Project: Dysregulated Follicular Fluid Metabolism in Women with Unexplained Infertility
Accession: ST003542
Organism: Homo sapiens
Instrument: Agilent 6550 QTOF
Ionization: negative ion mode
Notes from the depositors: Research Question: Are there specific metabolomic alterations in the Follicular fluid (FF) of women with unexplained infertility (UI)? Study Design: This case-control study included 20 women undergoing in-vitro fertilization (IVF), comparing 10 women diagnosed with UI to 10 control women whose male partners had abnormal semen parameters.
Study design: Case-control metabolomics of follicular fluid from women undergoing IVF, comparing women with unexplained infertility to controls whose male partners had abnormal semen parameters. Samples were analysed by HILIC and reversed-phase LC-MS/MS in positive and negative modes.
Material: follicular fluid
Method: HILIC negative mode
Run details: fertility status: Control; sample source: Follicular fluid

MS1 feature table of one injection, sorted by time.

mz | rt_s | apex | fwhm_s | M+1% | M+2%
500.2685 | 314 | 5.9e3 | 10 | - | -
115.0363 | 314 | 2.9e3 | 16 | - | -
476.2684 | 317 | 1.5e4 | 11 | 28 | -
478.2840 | 317 | 1.1e4 | 11 | 25 | -
197.8030 | 321 | 1.7e5 | 30 | - | -
195.8060 | 321 | 1.3e5 | 30 | - | -
199.7999 | 321 | 7.0e4 | 30 | 3 | 19
452.2689 | 321 | 1.2e4 | 11 | 30 | -
193.8103 | 321 | 6.7e3 | 30 | - | -
143.0304 | 321 | 4.7e3 | 152 | - | -
543.2876 | 321 | 4.3e3 | 27 | 30 | -
243.0562 | 321 | 2.5e3 | 11 | - | -
205.0299 | 323 | 4.6e4 | 146 | 8 | -
162.8345 | 323 | 2.5e4 | 37 | - | -
425.0843 | 323 | 2.2e4 | 27 | 18 | 8
111.0051 | 323 | 2.1e4 | 146 | 7 | -
424.0876 | 323 | 4.6e3 | 27 | - | -
571.3190 | 323 | 4.2e3 | 27 | 30 | -
173.0040 | 323 | 3.7e3 | 70 | - | -
671.4532 | 323 | 3.0e3 | 22 | 44 | -
351.0479 | 323 | 3.0e3 | 23 | - | -
685.4689 | 323 | 2.3e3 | 19 | 58 | -
885.5369 | 325 | 1.2e5 | 13 | 46 | 22
857.5048 | 325 | 1.4e4 | 13 | 41 | -
164.8313 | 325 | 7.8e3 | 37 | - | -
859.5171 | 325 | 5.7e3 | 13 | 47 | -
883.5206 | 325 | 3.5e3 | 13 | 73 | -
645.4377 | 325 | 3.3e3 | 19 | 48 | -
659.4540 | 325 | 3.1e3 | 19 | 49 | -
485.2133 | 325 | 2.3e3 | 34 | - | -
861.5355 | 330 | 1.7e4 | 13 | 50 | -
833.5045 | 330 | 9.3e3 | 15 | 50 | -
835.5183 | 330 | 7.9e3 | 13 | 44 | -
306.9117 | 340 | 1.1e4 | 19 | 6 | 29
102.9533 | 340 | 9.3e3 | 26 | - | -
238.9256 | 340 | 8.9e3 | 19 | - | -
578.8569 | 340 | 5.1e3 | 17 | - | -
126.9010 | 340 | 3.2e3 | 16 | - | -
646.8438 | 340 | 3.1e3 | 15 | - | -
104.9500 | 340 | 2.7e3 | 28 | - | -
444.8821 | 340 | 2.2e3 | 16 | - | -
112.9818 | 344 | 8.3e4 | 19 | 2 | 1
248.9566 | 344 | 7.1e4 | 15 | 5 | 1
316.9407 | 344 | 6.7e4 | 17 | 5 | 2
384.9270 | 344 | 4.3e4 | 17 | 6 | 2
452.9134 | 344 | 3.2e4 | 17 | 7 | 3
520.9001 | 344 | 2.5e4 | 17 | 9 | 5
180.9678 | 344 | 2.1e4 | 19 | 3 | -
588.8861 | 344 | 2.1e4 | 17 | 9 | 5
117.0516 | 344 | 2.0e4 | 13 | - | -
656.8722 | 344 | 1.1e4 | 17 | 9 | -
374.8981 | 344 | 7.1e3 | 19 | 6 | 35
724.8589 | 344 | 6.6e3 | 14 | 13 | -
442.8846 | 344 | 6.0e3 | 18 | - | -
510.8707 | 344 | 5.1e3 | 18 | - | -
792.8451 | 344 | 3.9e3 | 14 | - | -
265.1413 | 344 | 3.3e3 | 16 | - | -
860.8319 | 344 | 2.8e3 | 13 | - | -
240.9230 | 344 | 2.8e3 | 24 | - | -
714.8308 | 344 | 2.3e3 | 14 | - | -
170.9393 | 344 | 2.3e3 | 21 | - | -
448.2969 | 350 | 6.1e3 | 9 | 34 | -
516.2835 | 350 | 2.5e3 | 9 | - | -
232.0530 | 351 | 5.3e3 | 11 | 14 | -
164.0668 | 352 | 1.0e4 | 13 | 14 | -
198.0692 | 357 | 3.6e3 | 12 | - | -
130.0831 | 359 | 9.9e3 | 14 | 7 | -
154.9915 | 360 | 4.4e3 | 11 | - | -
175.0383 | 361 | 3.8e4 | 18 | 14 | 4
197.0012 | 361 | 3.4e3 | 6 | - | -
271.0632 | 361 | 3.1e3 | 7 | - | -
433.2276 | 361 | 2.9e3 | 7 | - | -
144.9629 | 361 | 2.4e3 | 9 | - | -
257.0630 | 361 | 2.2e3 | 29 | - | -
396.1149 | 363 | 5.5e4 | 10 | 21 | 7
418.0963 | 363 | 1.2e4 | 10 | - | -
464.1006 | 363 | 3.3e3 | 6 | - | -
454.0718 | 363 | 3.1e3 | 10 | - | -
397.1619 | 363 | 2.9e3 | 21 | - | -
245.0873 | 366 | 1.9e5 | 9 | 12 | -
203.0768 | 366 | 1.9e4 | 11 | 11 | -
313.0729 | 366 | 1.5e4 | 11 | - | -
178.0459 | 366 | 1.0e4 | 9 | - | -
303.0444 | 366 | 9.3e3 | 9 | - | -
116.0461 | 366 | 7.4e3 | 11 | - | -
267.0667 | 366 | 5.3e3 | 9 | - | -
318.1378 | 366 | 3.1e3 | 10 | - | -
224.0563 | 366 | 3.0e3 | 12 | - | -
517.3080 | 370 | 2.5e3 | 23 | - | -
367.0978 | 373 | 1.7e5 | 24 | 12 | 3
215.0272 | 373 | 6.7e4 | 24 | 7 | 31
366.1008 | 373 | 3.6e4 | 24 | - | -
230.0560 | 373 | 6.1e3 | 12 | - | -
103.0362 | 375 | 2.9e4 | 11 | - | -
291.0822 | 375 | 1.3e4 | 11 | - | -
283.0964 | 375 | 7.8e3 | 9 | - | -
179.0508 | 375 | 6.0e3 | 18 | 10 | -
290.0851 | 375 | 3.1e3 | 11 | - | -
148.0390 | 375 | 2.3e3 | 16 | - | -
113.0202 | 378 | 3.1e3 | 26 | - | -
146.0774 | 378 | 2.4e3 | 9 | - | -
263.0979 | 378 | 2.4e3 | 20 | - | -
286.1121 | 378 | 2.3e3 | 11 | - | -
124.9872 | 381 | 1.6e4 | 11 | - | -
364.0883 | 381 | 4.5e3 | 11 | - | -
317.0859 | 381 | 3.4e3 | 32 | - | -
114.0522 | 381 | 2.6e3 | 14 | - | -
128.0061 | 381 | 2.3e3 | 85 | - | -
116.0674 | 384 | 6.2e3 | 16 | - | -
399.1045 | 386 | 4.8e3 | 16 | 22 | -
393.0755 | 390 | 3.7e3 | 13 | - | -
373.8938 | 390 | 2.4e3 | 52 | 16 | 39
134.8901 | 394 | 1.7e4 | 56 | - | -
232.9699 | 394 | 1.4e4 | 49 | - | -
136.8872 | 394 | 5.8e3 | 103 | - | -
153.0144 | 394 | 5.5e3 | 54 | 11 | -
109.0255 | 394 | 3.6e3 | 57 | - | -
543.2850 | 394 | 3.2e3 | 29 | 25 | -
571.3182 | 394 | 2.8e3 | 32 | - | -
371.8966 | 394 | 2.5e3 | 52 | - | -
335.9209 | 394 | 2.2e3 | 52 | 25 | 77
124.0032 | 397 | 3.1e4 | 15 | - | -
180.0612 | 397 | 1.9e4 | 11 | 11 | -
206.0330 | 397 | 7.5e3 | 67 | - | -
388.1219 | 397 | 2.2e3 | 56 | - | -
223.8332 | 401 | 2.3e3 | 52 | - | -
153.8636 | 405 | 9.1e3 | 55 | - | -
155.8607 | 405 | 6.2e3 | 55 | - | -
132.8632 | 405 | 4.4e3 | 52 | - | -
197.8024 | 408 | 7.2e4 | 52 | - | -
195.8054 | 408 | 5.8e4 | 52 | - | -
199.7994 | 408 | 3.3e4 | 50 | - | -
425.0837 | 408 | 2.5e4 | 32 | 19 | 7
219.8394 | 408 | 1.7e4 | 52 | - | -
309.0016 | 408 | 1.4e4 | 32 | 14 | -
255.8154 | 408 | 1.3e4 | 52 | - | -
257.8123 | 408 | 1.3e4 | 52 | - | -
221.8361 | 408 | 1.1e4 | 52 | - | -
169.0090 | 408 | 7.3e3 | 52 | - | -
201.7963 | 408 | 6.0e3 | 52 | - | -
424.0868 | 408 | 5.9e3 | 32 | - | -
259.8091 | 408 | 4.4e3 | 52 | - | -
308.0049 | 408 | 3.8e3 | 39 | - | -
351.0480 | 408 | 3.8e3 | 32 | - | -
193.8101 | 408 | 3.3e3 | 52 | - | -
172.8373 | 408 | 3.3e3 | 50 | - | -
441.1870 | 408 | 2.3e3 | 65 | - | -
130.0465 | 411 | 3.3e3 | 13 | - | -
174.8342 | 411 | 2.9e3 | 50 | - | -
205.0299 | 415 | 1.1e5 | 79 | - | -
111.0049 | 415 | 5.0e4 | 89 | 6 | -
247.0344 | 418 | 2.0e4 | 42 | 11 | 37
377.0769 | 418 | 1.2e4 | 20 | - | -
143.0303 | 418 | 1.2e4 | 79 | - | -
173.0041 | 418 | 7.2e3 | 79 | - | -
379.0743 | 418 | 3.9e3 | 20 | - | -
265.1404 | 418 | 3.7e3 | 50 | 16 | -
347.0767 | 418 | 2.8e3 | 41 | 25 | -
325.0104 | 418 | 2.5e3 | 23 | - | -
173.0981 | 425 | 5.5e3 | 28 | - | -
118.0466 | 425 | 4.6e3 | 13 | - | -
274.0447 | 425 | 4.5e3 | 46 | - | -
416.1164 | 425 | 2.9e3 | 46 | 24 | 54
619.2760 | 427 | 1.0e4 | 14 | 29 | 29
345.0803 | 427 | 7.9e3 | 46 | 19 | -
145.0933 | 427 | 3.9e3 | 42 | - | -
131.0781 | 427 | 2.5e3 | 28 | - | -
145.0574 | 435 | 1.3e5 | 13 | - | -
127.0469 | 435 | 1.9e4 | 13 | - | -
128.0309 | 435 | 8.1e3 | 13 | - | -
242.0731 | 435 | 4.2e3 | 9 | - | -
595.2763 | 435 | 3.9e3 | 15 | - | -
133.0094 | 435 | 3.3e3 | 135 | - | -
237.0858 | 440 | 4.1e6 | 15 | 9 | 4
475.1807 | 442 | 1.2e5 | 11 | 17 | 9
305.0705 | 442 | 5.9e3 | 15 | - | -
281.0907 | 442 | 2.3e3 | 15 | - | -
115.9165 | 443 | 3.5e3 | 23 | - | -
497.1618 | 446 | 3.4e4 | 17 | 17 | 11
449.1532 | 446 | 8.7e3 | 22 | 20 | 11
547.1991 | 450 | 4.1e3 | 13 | 28 | -
131.0782 | 453 | 1.9e4 | 13 | - | -
425.0830 | 453 | 9.8e3 | 76 | 19 | 7
153.8636 | 453 | 7.7e3 | 72 | - | -
174.0830 | 453 | 6.3e3 | 9 | - | -
295.0417 | 453 | 4.7e3 | 27 | - | -
424.0861 | 453 | 2.4e3 | 80 | - | -
364.0887 | 459 | 1.3e4 | 18 | 19 | -
223.0486 | 459 | 1.2e4 | 18 | 12 | -
320.0992 | 459 | 8.2e3 | 18 | 18 | -
232.9698 | 459 | 7.6e3 | 77 | - | -
129.0086 | 459 | 2.5e3 | 18 | - | -
576.1563 | 459 | 2.4e3 | 15 | 34 | -
400.0642 | 462 | 2.3e3 | 23 | 38 | -
248.9665 | 472 | 3.0e4 | 192 | - | -
169.0090 | 473 | 7.0e3 | 132 | - | -
309.0015 | 478 | 6.2e3 | 80 | - | -
184.8709 | 478 | 3.3e3 | 80 | - | -
223.8332 | 481 | 4.4e3 | 82 | - | -
109.0257 | 481 | 2.9e3 | 118 | - | -
